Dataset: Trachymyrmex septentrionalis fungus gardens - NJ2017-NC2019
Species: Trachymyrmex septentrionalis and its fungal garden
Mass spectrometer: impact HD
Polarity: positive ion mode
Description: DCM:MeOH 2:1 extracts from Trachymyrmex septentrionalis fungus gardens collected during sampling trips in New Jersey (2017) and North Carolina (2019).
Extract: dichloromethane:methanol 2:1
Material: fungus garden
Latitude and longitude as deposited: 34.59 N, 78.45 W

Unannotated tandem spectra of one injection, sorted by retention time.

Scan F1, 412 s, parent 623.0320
287.9347|4%, 289.9297|6%, 290.9145|4%, 291.9236|4%, 331.9425|10%, 351.9504|6%, 393.9630|20%, 395.9589|4%, 413.9680|10%, 415.9637|11%, 455.9818|15%, 457.9764|5%, 475.9901|16%, 477.9850|34%, 540.0035|87%, 541.0045|11%, 558.0148|28%, 559.0188|4%, 620.7054|5%, 623.0312|100%

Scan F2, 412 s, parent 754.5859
81.0333|10%, 95.0515|11%, 98.0265|8%, 105.0359|9%, 109.0695|8%, 117.0393|7%, 131.0559|14%, 133.0711|10%, 145.0744|26%, 147.0891|7%, 159.0906|25%, 191.1582|9%, 193.1736|12%, 231.1922|9%, 245.2070|24%, 246.2118|9%, 247.2284|8%, 257.2094|57%, 258.2115|9%, 274.2390|100%, 275.2226|79%, 276.2280|14%, 292.2496|32%, 300.2761|31%, 364.3134|12%, 380.3139|8%, 556.5056|45%, 557.5083|14%, 558.5276|15%, 559.5237|7%, 574.5175|41%, 575.5195|18%, 736.5804|15%, 737.5821|9%, 751.5131|7%, 752.4969|8%

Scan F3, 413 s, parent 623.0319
125.9622|4%, 269.9218|4%, 289.9295|7%, 290.9136|5%, 291.9247|3%, 329.9475|4%, 331.9418|10%, 349.9529|4%, 351.9492|8%, 353.9465|4%, 373.9567|4%, 393.9633|22%, 395.9603|4%, 413.9694|14%, 415.9670|11%, 455.9825|20%, 457.9791|6%, 475.9886|19%, 477.9850|34%, 478.9836|4%, 540.0038|92%, 541.0056|10%, 558.0140|26%, 559.0169|4%, 620.7052|5%, 623.0314|100%

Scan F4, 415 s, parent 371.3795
69.0315|29%, 71.0470|18%, 81.0325|4%, 83.0491|63%, 85.0655|12%, 93.0354|5%, 95.0528|3%, 97.0671|100%, 98.0712|9%, 111.0849|21%, 125.1016|8%, 266.9813|5%, 284.9985|10%, 299.0473|7%, 369.3130|5%

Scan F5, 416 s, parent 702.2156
91.0236|4%, 147.0391|3%, 149.0173|6%, 167.0306|9%, 207.0155|4%, 223.0443|40%, 224.0475|11%, 225.0260|16%, 239.0804|3%, 266.9846|6%, 281.0366|12%, 282.0358|3%, 284.9957|30%, 285.9947|6%, 286.9935|4%, 297.0683|8%, 299.0499|47%, 300.0493|13%, 301.0474|7%, 303.0078|5%, 341.0064|10%, 342.0108|3%, 355.0603|100%, 356.0610|35%, 357.0587|20%, 358.0582|5%, 359.0199|41%, 360.0203|15%, 361.0178|6%, 371.0917|23%, 372.0942|8%, 373.0840|5%, 429.0836|22%, 430.0832|7%, 431.0810|5%, 445.1124|7%

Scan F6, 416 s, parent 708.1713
145.0753|2%, 149.0182|2%, 223.0444|5%, 224.0469|5%, 225.0371|4%, 226.0259|2%, 265.1297|2%, 284.9966|2%, 285.9984|3%, 286.9962|2%, 295.1332|2%, 299.0504|7%, 300.0447|3%, 301.0469|9%, 302.0471|2%, 343.0037|3%, 355.0623|5%, 356.0623|9%, 357.0586|12%, 358.0541|8%, 359.0231|2%, 359.0591|3%, 360.0200|4%, 361.0171|7%, 362.0180|3%, 372.0993|3%, 373.0889|3%, 374.0846|3%, 429.1093|2%, 430.0815|3%, 431.0830|3%, 432.0731|2%, 433.0764|2%, 705.4816|3%, 706.5273|2%, 708.1710|100%

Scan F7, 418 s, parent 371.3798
69.0304|34%, 71.0461|10%, 81.0337|9%, 83.0499|45%, 84.0543|6%, 85.0658|20%, 95.0517|10%, 97.0668|100%, 111.0856|52%, 112.0854|6%, 123.0108|5%, 125.1028|11%, 237.0883|6%, 284.9994|10%, 299.0496|8%, 369.4180|8%

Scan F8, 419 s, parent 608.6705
97.0673|1%, 109.0675|1%, 137.1045|1%, 173.1101|1%, 239.0842|1%, 277.1237|1%, 296.3191|20%, 297.3227|4%, 300.3137|3%, 301.3196|1%, 324.3505|1%, 325.3524|1%, 338.3694|1%, 352.3844|18%, 353.3889|4%, 354.3879|2%, 356.3836|1%, 357.3855|1%, 423.3523|1%, 449.2690|1%, 469.3582|1%, 590.6570|6%, 591.6663|4%, 592.6635|1%, 605.4122|1%, 605.4738|1%, 606.3979|1%, 606.4684|1%, 606.6935|1%, 608.6699|100%

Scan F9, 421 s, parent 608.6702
107.0522|1%, 135.0868|1%, 147.0900|1%, 159.0915|1%, 173.1125|1%, 174.1178|1%, 205.0612|1%, 282.3047|1%, 296.3190|19%, 297.3242|3%, 300.3118|2%, 301.3165|1%, 302.1214|1%, 324.3540|1%, 338.3607|1%, 352.3842|16%, 353.3881|6%, 354.3951|1%, 356.3771|2%, 357.3870|1%, 407.2089|1%, 469.3596|1%, 470.3813|1%, 571.4303|1%, 590.6580|6%, 591.4409|1%, 591.6625|2%, 592.6701|1%, 605.4177|1%, 605.4764|1%, 606.4442|1%, 606.4960|1%, 606.6981|1%, 608.6708|100%

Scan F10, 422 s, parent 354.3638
74.0226|1%, 95.0515|1%, 102.0582|1%, 130.0955|1%, 158.1284|3%, 284.2817|52%, 285.2846|8%, 354.3641|100%

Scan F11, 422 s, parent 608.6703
123.0865|1%, 173.1090|1%, 191.1592|1%, 197.0563|1%, 282.3028|1%, 283.3075|1%, 296.3190|18%, 297.3216|4%, 300.3122|2%, 301.3182|1%, 324.3516|2%, 338.3648|1%, 352.3839|16%, 353.3859|6%, 354.3876|1%, 356.3762|2%, 357.3813|1%, 423.3638|1%, 571.4296|1%, 572.4392|1%, 590.6583|8%, 591.6634|3%, 592.6710|1%, 605.4662|2%, 606.4240|1%, 606.6840|1%, 608.6704|100%

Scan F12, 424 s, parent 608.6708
85.0648|1%, 107.0519|1%, 109.0692|1%, 131.0560|1%, 137.0698|1%, 137.1030|1%, 149.0716|1%, 169.0413|1%, 223.0527|1%, 296.3181|20%, 297.3226|4%, 300.3147|3%, 301.3148|1%, 321.1696|1%, 324.3516|2%, 338.3687|1%, 352.3843|21%, 353.3883|4%, 354.3933|1%, 356.3770|2%, 357.3825|1%, 423.3547|1%, 469.3644|1%, 503.2392|1%, 571.4302|1%, 590.6575|7%, 591.6630|2%, 592.6672|1%, 605.3862|1%, 605.4709|1%, 606.3742|1%, 606.4219|1%, 606.4583|1%, 606.5171|1%, 606.6979|1%, 608.6703|100%

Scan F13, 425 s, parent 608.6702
149.1056|1%, 173.1075|1%, 277.2009|1%, 282.3051|1%, 296.3196|18%, 297.3195|4%, 300.3156|2%, 301.3143|1%, 324.3507|1%, 325.3572|1%, 338.3704|1%, 352.3838|19%, 353.3896|4%, 354.3877|1%, 355.0562|1%, 356.3784|3%, 357.3851|1%, 423.3513|1%, 469.3469|1%, 470.3546|1%, 590.6585|8%, 591.6680|3%, 592.4694|1%, 592.6514|1%, 605.4064|1%, 605.4878|1%, 606.4406|2%, 606.6882|1%, 608.6700|100%

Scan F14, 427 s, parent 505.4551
137.1044|1%, 153.1016|1%, 320.2793|1%, 430.3557|2%, 502.3826|1%, 503.3693|2%, 503.4411|21%, 505.4561|100%

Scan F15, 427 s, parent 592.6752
109.0676|1%, 135.0930|1%, 161.0707|1%, 166.0599|1%, 206.0982|1%, 210.1313|1%, 322.1790|1%, 335.2135|1%, 336.3086|1%, 412.3540|1%, 534.2517|1%, 557.4565|1%, 589.4350|2%, 589.4727|3%, 590.4565|3%, 592.6745|100%

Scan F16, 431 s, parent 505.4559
503.3617|1%, 503.4394|12%, 505.4550|100%

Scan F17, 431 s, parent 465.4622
69.0309|19%, 81.0328|42%, 83.0504|24%, 93.0356|29%, 95.0511|89%, 97.0676|50%, 107.0529|32%, 109.0694|100%, 111.0857|23%, 121.0709|93%, 123.0866|38%, 133.0726|30%, 135.0881|85%, 137.1032|33%, 149.1065|55%, 161.1080|31%, 163.1243|26%, 175.1242|19%, 189.1420|52%, 191.1565|24%, 203.1577|35%, 215.1602|32%, 219.1914|19%, 225.0237|19%, 226.1611|49%, 236.1464|21%, 237.2036|23%, 254.1598|36%, 271.2275|24%, 292.2848|30%, 407.3611|29%, 429.4393|21%, 436.4091|99%, 437.4102|27%, 446.3922|65%, 447.4492|37%

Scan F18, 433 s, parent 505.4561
193.0631|1%, 503.3490|1%, 503.4391|20%, 505.4556|100%

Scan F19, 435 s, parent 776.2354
149.0170|7%, 167.0313|11%, 223.0446|29%, 224.0450|7%, 225.0263|10%, 239.0792|5%, 266.9828|8%, 281.0368|13%, 284.9968|19%, 285.9947|6%, 297.0681|11%, 298.0697|5%, 299.0486|53%, 300.0499|12%, 301.0457|7%, 303.0070|3%, 341.0074|11%, 355.0604|100%, 356.0604|35%, 357.0580|26%, 358.0601|5%, 359.0184|44%, 360.0190|20%, 361.0161|8%, 362.0152|3%, 371.0914|39%, 372.0912|13%, 373.0802|8%, 415.0287|5%, 429.0812|20%, 430.0838|11%, 431.0795|5%, 445.1158|9%, 446.1110|5%, 447.1076|3%, 503.1095|3%

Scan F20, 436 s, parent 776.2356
73.0083|5%, 149.0182|6%, 167.0312|10%, 223.0452|29%, 224.0456|8%, 225.0244|9%, 239.0782|4%, 266.9841|6%, 281.0349|12%, 284.9955|22%, 285.9974|5%, 297.0691|7%, 298.0684|4%, 299.0485|44%, 300.0506|13%, 301.0479|8%, 303.0075|3%, 341.0069|10%, 355.0600|100%, 356.0606|33%, 357.0590|16%, 358.0561|4%, 359.0191|35%, 360.0198|10%, 361.0181|9%, 371.0934|34%, 372.0918|11%, 373.0829|9%, 415.0292|5%, 429.0820|18%, 430.0847|7%, 431.0835|5%, 445.1143|7%, 446.1150|4%, 503.1052|3%, 504.1033|2%

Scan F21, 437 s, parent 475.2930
83.0489|4%, 95.0531|4%, 97.0676|4%, 135.0863|4%, 151.1250|4%, 251.0305|100%, 252.0352|18%, 277.1307|4%, 307.0967|98%, 308.1003|32%, 363.1610|91%, 364.1640|11%, 419.2326|4%, 420.2334|4%, 472.4082|9%, 473.3498|16%, 473.3997|11%

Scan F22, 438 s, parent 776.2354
73.0081|6%, 91.0228|3%, 149.0181|8%, 167.0303|7%, 221.0647|3%, 223.0444|29%, 224.0455|6%, 225.0244|11%, 239.0782|4%, 266.9840|9%, 281.0363|12%, 284.9954|19%, 285.9966|5%, 286.9924|4%, 297.0695|10%, 299.0490|54%, 300.0488|15%, 301.0468|6%, 341.0089|12%, 355.0605|100%, 356.0601|34%, 357.0589|21%, 358.0598|4%, 359.0191|39%, 360.0171|12%, 361.0165|7%, 371.0924|32%, 372.0923|14%, 373.0812|7%, 415.0321|5%, 429.0816|23%, 430.0842|8%, 431.0822|6%, 445.1146|7%, 446.1145|3%, 503.1042|4%

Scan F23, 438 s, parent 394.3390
69.0302|1%, 81.0331|1%, 95.0546|1%, 107.0535|1%, 109.0712|1%, 123.0889|1%, 133.0372|1%, 133.0714|2%, 134.0681|13%, 145.0748|2%, 147.0923|1%, 151.1217|1%, 159.0925|1%, 163.1241|1%, 173.1057|1%, 195.0773|1%, 241.1418|1%, 251.1599|1%, 252.1551|1%, 268.1668|6%, 269.1688|1%, 322.2410|3%, 323.2473|3%, 355.2395|1%, 375.2897|1%, 394.3393|100%

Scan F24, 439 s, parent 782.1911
149.0171|7%, 194.9815|4%, 201.1425|4%, 207.1167|3%, 223.0438|13%, 224.0477|3%, 225.0454|5%, 268.9857|4%, 284.9917|9%, 286.9927|4%, 299.0475|13%, 300.0515|9%, 301.0464|11%, 302.0461|8%, 341.0232|3%, 343.0015|4%, 355.0593|16%, 356.0616|17%, 357.0577|28%, 358.0562|13%, 359.0136|10%, 359.0632|4%, 360.0190|5%, 361.0140|6%, 362.0168|9%, 371.0917|4%, 372.0943|7%, 373.0855|8%, 411.3546|4%, 431.0782|6%, 432.0832|6%, 437.1882|4%, 778.5441|4%, 779.5674|10%, 780.5862|7%, 782.1926|100%

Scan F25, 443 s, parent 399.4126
69.0306|30%, 71.0480|14%, 81.0315|9%, 83.0498|67%, 85.0641|11%, 95.0540|5%, 97.0669|100%, 98.0706|6%, 109.0660|12%, 111.0851|41%, 125.1025|9%, 135.0909|6%, 139.0487|5%, 253.0924|5%, 397.3393|25%

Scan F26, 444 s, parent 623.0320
125.9627|4%, 287.9331|4%, 289.9299|5%, 290.9140|4%, 331.9429|11%, 351.9493|8%, 353.9442|4%, 373.9550|4%, 393.9633|20%, 395.9592|4%, 413.9701|13%, 415.9660|12%, 455.9825|18%, 457.9777|7%, 475.9898|21%, 477.9840|37%, 478.9830|4%, 540.0040|97%, 541.0061|11%, 558.0150|28%, 620.7054|6%, 621.4476|4%, 623.0320|100%

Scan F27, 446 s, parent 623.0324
269.9222|4%, 287.9342|4%, 289.9295|6%, 290.9139|4%, 329.9482|4%, 331.9431|12%, 333.9394|3%, 351.9495|9%, 353.9457|3%, 373.9571|4%, 393.9637|21%, 395.9578|4%, 413.9701|15%, 415.9662|13%, 455.9818|19%, 457.9783|5%, 475.9899|22%, 477.9848|34%, 478.9837|4%, 540.0043|89%, 541.0060|9%, 558.0157|28%, 620.7065|8%, 621.4448|4%, 623.0323|100%

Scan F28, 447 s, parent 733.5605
149.1063|2%, 411.3613|2%, 562.4422|2%, 563.4556|3%, 563.5101|2%, 730.5667|2%, 731.4016|2%, 731.5618|4%, 733.5614|100%

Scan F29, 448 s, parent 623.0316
269.9230|4%, 287.9341|4%, 289.9293|7%, 290.9144|4%, 291.9251|5%, 311.9359|4%, 329.9458|4%, 331.9423|11%, 333.9383|4%, 351.9488|8%, 353.9461|5%, 393.9625|22%, 395.9591|4%, 413.9708|11%, 415.9651|12%, 455.9822|18%, 457.9765|6%, 475.9895|20%, 477.9845|36%, 540.0034|85%, 541.0049|11%, 558.0152|31%, 620.7089|9%, 623.0314|100%

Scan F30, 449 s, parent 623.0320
125.9618|4%, 269.9220|4%, 287.9333|4%, 289.9300|6%, 290.9146|4%, 329.9467|4%, 331.9432|9%, 351.9512|7%, 373.9567|4%, 393.9630|19%, 395.9594|4%, 413.9708|12%, 415.9662|12%, 455.9839|16%, 457.9796|5%, 475.9892|20%, 477.9857|37%, 478.9816|4%, 540.0045|90%, 541.0071|9%, 558.0154|30%, 559.0146|4%, 620.7064|7%, 623.0319|100%

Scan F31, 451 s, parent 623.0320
269.9229|4%, 289.9300|7%, 331.9427|10%, 333.9382|4%, 351.9508|6%, 353.9454|5%, 393.9628|17%, 395.9577|4%, 413.9690|12%, 415.9649|13%, 455.9820|18%, 457.9800|6%, 475.9893|19%, 477.9851|32%, 478.9813|4%, 540.0040|88%, 541.0059|9%, 558.0150|30%, 620.7058|8%, 623.0311|100%

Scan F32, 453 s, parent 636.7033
95.0518|4%, 324.3497|12%, 325.3537|4%, 352.3858|13%, 353.3897|4%, 356.3813|3%, 383.2303|3%, 411.3521|5%, 433.3015|4%, 463.3299|3%, 618.6813|4%, 619.6993|3%, 633.4413|4%, 633.4949|3%, 633.5419|3%, 634.1636|2%, 634.4583|4%, 634.7234|7%, 636.7006|100%

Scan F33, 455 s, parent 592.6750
163.0130|1%, 210.1298|1%, 339.1778|1%, 340.3835|2%, 355.0684|1%, 533.2505|1%, 589.4360|1%, 589.4904|2%, 590.3891|1%, 590.4697|2%, 592.6751|100%

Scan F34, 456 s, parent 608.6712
109.0695|1%, 179.1263|1%, 181.0591|1%, 189.1418|1%, 208.1138|1%, 277.1997|1%, 282.3001|1%, 296.3192|22%, 297.3212|5%, 298.3296|1%, 300.3124|3%, 313.2636|1%, 323.2271|1%, 324.3514|2%, 336.2050|1%, 338.3660|1%, 349.2271|1%, 350.2317|1%, 351.2384|1%, 352.3845|23%, 353.3877|6%, 354.3925|1%, 356.3829|2%, 411.3499|1%, 443.3462|1%, 589.4777|2%, 590.6601|5%, 591.6597|4%, 592.4717|1%, 592.6718|1%, 605.4175|1%, 605.4806|2%, 606.4004|1%, 606.4766|2%, 606.6868|2%, 608.6701|100%

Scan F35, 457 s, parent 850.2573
73.0084|5%, 149.0198|5%, 167.0302|3%, 223.0443|24%, 224.0459|6%, 225.0280|6%, 226.0254|3%, 239.0782|4%, 266.9821|5%, 281.0376|12%, 282.0380|4%, 284.9953|18%, 285.9951|5%, 297.0701|10%, 299.0486|40%, 300.0507|9%, 301.0479|6%, 341.0069|8%, 355.0594|100%, 356.0612|35%, 357.0601|22%, 359.0185|37%, 360.0192|12%, 361.0189|8%, 371.0926|41%, 372.0930|9%, 373.0876|12%, 374.0715|3%, 415.0307|5%, 429.0807|24%, 430.0833|16%, 431.0798|8%, 445.1163|11%, 446.1147|5%, 447.1100|3%, 503.1062|4%

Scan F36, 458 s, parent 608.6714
95.0518|1%, 149.1037|1%, 175.0934|1%, 197.0561|1%, 277.2020|1%, 282.2972|1%, 296.3193|23%, 297.3198|6%, 300.3123|2%, 313.2594|1%, 324.3535|1%, 337.2051|1%, 338.3683|2%, 339.3679|1%, 350.2264|1%, 352.3842|20%, 353.3889|4%, 356.3810|3%, 443.3373|1%, 590.6602|7%, 591.6638|3%, 605.4758|2%, 606.4169|1%, 606.4745|1%, 606.6868|1%, 608.6697|100%

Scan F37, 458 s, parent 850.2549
73.0089|5%, 149.0184|4%, 167.0296|6%, 221.0652|2%, 223.0450|23%, 224.0440|4%, 225.0254|4%, 239.0767|4%, 266.9842|4%, 281.0370|7%, 284.9949|16%, 285.9955|4%, 297.0685|9%, 299.0489|38%, 300.0483|8%, 301.0468|7%, 303.0078|3%, 341.0080|6%, 355.0598|100%, 356.0602|31%, 357.0580|20%, 358.0600|5%, 359.0182|32%, 360.0213|7%, 361.0181|6%, 371.0925|42%, 372.0927|11%, 373.0818|9%, 415.0297|4%, 429.0825|22%, 430.0835|11%, 431.0794|7%, 445.1144|10%, 446.1159|6%, 447.1114|3%, 503.1036|3%

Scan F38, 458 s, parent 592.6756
109.0683|1%, 183.0797|1%, 210.1298|1%, 284.3158|1%, 299.0543|1%, 340.3795|1%, 589.4758|3%, 590.4095|1%, 590.4830|2%, 590.5211|2%, 592.6752|100%

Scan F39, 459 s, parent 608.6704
207.0791|1%, 277.2003|1%, 282.3010|1%, 296.3179|19%, 297.3242|4%, 298.3275|1%, 300.3120|3%, 301.3121|1%, 313.2574|1%, 319.2119|1%, 324.3533|1%, 338.3673|1%, 340.3832|1%, 352.3835|16%, 353.3883|7%, 354.3902|1%, 355.0565|1%, 356.3784|3%, 437.1868|1%, 438.1941|1%, 443.3398|1%, 590.6581|5%, 591.6613|3%, 605.4660|1%, 605.5126|1%, 606.4699|1%, 606.6904|2%, 608.6699|100%

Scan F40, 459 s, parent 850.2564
73.0086|6%, 149.0196|6%, 167.0307|5%, 223.0454|20%, 224.0476|5%, 225.0237|10%, 239.0777|4%, 266.9842|3%, 281.0365|10%, 284.9963|16%, 285.9966|4%, 297.0701|9%, 299.0492|33%, 300.0495|12%, 301.0490|5%, 341.0036|5%, 342.0096|3%, 343.0047|3%, 344.9658|3%, 355.0605|100%, 356.0609|37%, 357.0587|21%, 358.0603|5%, 359.0187|34%, 360.0193|13%, 361.0152|6%, 371.0925|36%, 372.0925|16%, 373.0845|10%, 415.0277|6%, 429.0821|22%, 430.0802|9%, 431.0839|4%, 445.1131|12%, 446.1138|6%, 503.1021|4%
